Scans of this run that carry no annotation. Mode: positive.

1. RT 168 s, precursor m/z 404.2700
#Mass, Height
77.0055, 78
77.9139, 71
95.0159, 130
118.0321, 103
136.0425, 885
160.9692, 61
172.8925, 59
207.1966, 73
404.2737, 999

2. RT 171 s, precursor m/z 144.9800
#Mass, Height
62.9294, 174
103.9556, 114
121.9661, 999

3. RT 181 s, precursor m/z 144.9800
#Mass, Height
62.9294, 193
103.9555, 110
121.9661, 999

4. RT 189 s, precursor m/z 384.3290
#Mass, Height
72.0199, 38
92.0527, 140
92.9488, 35
384.3297, 999

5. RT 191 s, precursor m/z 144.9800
#Mass, Height
62.9294, 176
103.9554, 111
121.9661, 999

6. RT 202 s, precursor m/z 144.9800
#Mass, Height
62.9294, 153
103.9554, 109
121.9661, 999
144.9823, 50

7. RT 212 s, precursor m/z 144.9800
#Mass, Height
62.9294, 178
103.9556, 132
121.9661, 999

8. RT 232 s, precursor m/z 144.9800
#Mass, Height
62.9294, 177
103.9557, 120
121.9661, 999

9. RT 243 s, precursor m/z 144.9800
#Mass, Height
62.9294, 192
103.9556, 144
121.9661, 999

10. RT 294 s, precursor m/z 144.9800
#Mass, Height
62.9294, 187
103.9555, 135
121.9661, 999

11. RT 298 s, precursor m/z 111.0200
#Mass, Height
58.9316, 357
70.0656, 999

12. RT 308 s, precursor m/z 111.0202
#Mass, Height
69.0452, 322
70.0655, 999

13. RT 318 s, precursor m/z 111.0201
#Mass, Height
59.0607, 164
70.0655, 999
72.0241, 223
83.0606, 293

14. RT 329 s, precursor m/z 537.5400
#Mass, Height
72.0653, 41
281.2953, 268
282.2786, 999
283.2829, 53
299.2746, 43
299.3067, 230

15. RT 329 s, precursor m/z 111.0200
#Mass, Height
55.0464, 138
69.0450, 171
70.0655, 999

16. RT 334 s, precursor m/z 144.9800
#Mass, Height
62.9295, 180
103.9556, 136
121.9661, 999

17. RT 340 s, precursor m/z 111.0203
#Mass, Height
70.0655, 999
83.0606, 165

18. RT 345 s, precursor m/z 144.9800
#Mass, Height
62.9295, 183
103.9556, 191
121.9661, 999

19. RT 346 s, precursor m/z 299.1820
#Mass, Height
74.0110, 52
75.8841, 48
108.1021, 50
253.1786, 85
282.2793, 118
299.1829, 999

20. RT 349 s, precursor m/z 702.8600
#Mass, Height
90.9767, 662
158.9641, 617
226.9516, 999
362.9266, 114

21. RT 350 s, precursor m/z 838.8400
#Mass, Height
90.9766, 436
158.9641, 561
226.9515, 999
362.9260, 132
430.9136, 87

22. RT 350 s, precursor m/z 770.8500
#Mass, Height
90.9767, 628
158.9641, 707
226.9515, 999
362.9260, 119

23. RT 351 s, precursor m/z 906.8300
#Mass, Height
90.9766, 447
158.9643, 569
226.9516, 999
362.9257, 161
430.9144, 50

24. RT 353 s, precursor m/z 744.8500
#Mass, Height
64.9778, 582
90.9768, 54
200.9523, 999
226.9517, 48
336.9272, 268

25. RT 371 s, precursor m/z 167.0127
#Mass, Height
83.9299, 141
84.9377, 188
84.9598, 933
101.9405, 43
102.9482, 232
102.9702, 175
115.9641, 488
116.9619, 150
116.9719, 132
117.9595, 312
118.9432, 89
118.9673, 77
119.9510, 98
120.9587, 49
120.9808, 66
125.9642, 393
126.9555, 80
133.9745, 146
134.9723, 130
135.9701, 100
140.9751, 158
142.9669, 999
143.9656, 250
143.9761, 72
143.9968, 44
144.9651, 81

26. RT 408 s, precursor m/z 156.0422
#Mass, Height
72.9374, 639
73.9377, 27
74.0968, 180
74.9378, 80
90.9477, 263
97.0285, 27
108.9584, 28
113.9638, 663
114.9655, 119
115.9640, 288
118.9430, 39
130.0629, 107
131.9742, 312
132.9582, 28
132.9760, 35
133.9741, 96
142.9669, 82
156.0422, 999

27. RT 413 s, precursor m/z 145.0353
#Mass, Height
84.9598, 112
97.0077, 89
121.9662, 127
122.0193, 999

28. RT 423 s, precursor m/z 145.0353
#Mass, Height
84.9597, 130
97.0077, 81
121.9662, 161
122.0193, 999

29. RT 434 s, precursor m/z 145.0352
#Mass, Height
84.9598, 160
97.0076, 77
121.9664, 114
122.0192, 999

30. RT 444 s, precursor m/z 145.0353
#Mass, Height
84.9599, 131
97.0076, 79
121.9663, 104
122.0192, 999

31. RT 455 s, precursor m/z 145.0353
#Mass, Height
84.9599, 127
97.0073, 85
121.9662, 134
122.0192, 999

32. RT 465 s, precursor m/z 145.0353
#Mass, Height
84.9599, 124
97.0077, 66
121.9660, 116
122.0193, 999

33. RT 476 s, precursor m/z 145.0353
#Mass, Height
84.9599, 111
97.0076, 60
121.9659, 105
122.0192, 999

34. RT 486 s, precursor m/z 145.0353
#Mass, Height
84.9598, 148
97.0077, 80
121.9663, 108
122.0193, 999

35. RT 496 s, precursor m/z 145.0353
#Mass, Height
84.9598, 119
97.0078, 70
121.9661, 118
122.0192, 999

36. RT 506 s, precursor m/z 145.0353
#Mass, Height
84.9599, 127
97.0076, 90
121.9664, 130
122.0193, 999

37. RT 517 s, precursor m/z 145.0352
#Mass, Height
84.9599, 127
97.0076, 70
121.9661, 106
122.0192, 999

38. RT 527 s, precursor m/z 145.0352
#Mass, Height
84.9597, 129
97.0076, 80
121.9660, 128
122.0192, 999

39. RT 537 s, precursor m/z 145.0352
#Mass, Height
84.9598, 112
97.0078, 72
121.9661, 100
122.0192, 999

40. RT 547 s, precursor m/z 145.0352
#Mass, Height
84.9600, 135
97.0077, 74
121.9660, 111
122.0193, 999

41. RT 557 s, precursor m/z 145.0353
#Mass, Height
84.9598, 118
97.0075, 80
121.9660, 130
122.0192, 999

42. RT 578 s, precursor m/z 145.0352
#Mass, Height
84.9598, 128
97.0076, 79
121.9661, 117
122.0192, 999

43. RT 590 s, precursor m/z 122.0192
#Mass, Height
62.9295, 92
72.9372, 12
78.9970, 42
79.0182, 45
80.9454, 13
84.9599, 15
88.0233, 20
97.0076, 280
99.0032, 45
100.0243, 25
116.9662, 55
122.0192, 999

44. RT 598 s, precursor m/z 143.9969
#Mass, Height
62.9294, 107
79.0180, 107
84.9597, 726
88.0234, 47
97.0076, 108
102.9702, 145
103.9559, 66
120.0235, 197
121.9660, 568
122.0192, 999

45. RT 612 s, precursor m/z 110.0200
#Mass, Height
72.9374, 43
77.9989, 99
87.0041, 999
88.0042, 44
96.0093, 104

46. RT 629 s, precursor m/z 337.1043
#Mass, Height
80.0015, 40
104.8950, 46
229.7907, 59
257.2743, 56
262.3261, 47
337.1039, 999

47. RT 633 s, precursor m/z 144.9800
#Mass, Height
62.9294, 184
103.9555, 122
121.9660, 999

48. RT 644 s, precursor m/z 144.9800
#Mass, Height
62.9294, 200
103.9555, 124
121.9661, 999

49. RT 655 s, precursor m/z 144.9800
#Mass, Height
62.9294, 151
103.9555, 109
121.9661, 999
144.9819, 44

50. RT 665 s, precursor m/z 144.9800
#Mass, Height
62.9294, 192
103.9555, 122
121.9661, 999

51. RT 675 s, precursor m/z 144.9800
#Mass, Height
62.9295, 180
103.9555, 125
121.9661, 999

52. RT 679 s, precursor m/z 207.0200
#Mass, Height
115.9641, 999
133.9746, 303
165.9909, 59
184.0017, 142

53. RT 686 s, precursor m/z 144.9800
#Mass, Height
62.9295, 165
103.9555, 122
121.9661, 999

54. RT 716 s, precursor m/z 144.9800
#Mass, Height
62.9294, 196
103.9555, 113
121.9661, 999
144.9821, 43

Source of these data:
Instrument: Q Exactive
Run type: blank
Method: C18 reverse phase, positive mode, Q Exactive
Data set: CMI - SEED - Cecum Metabolomics
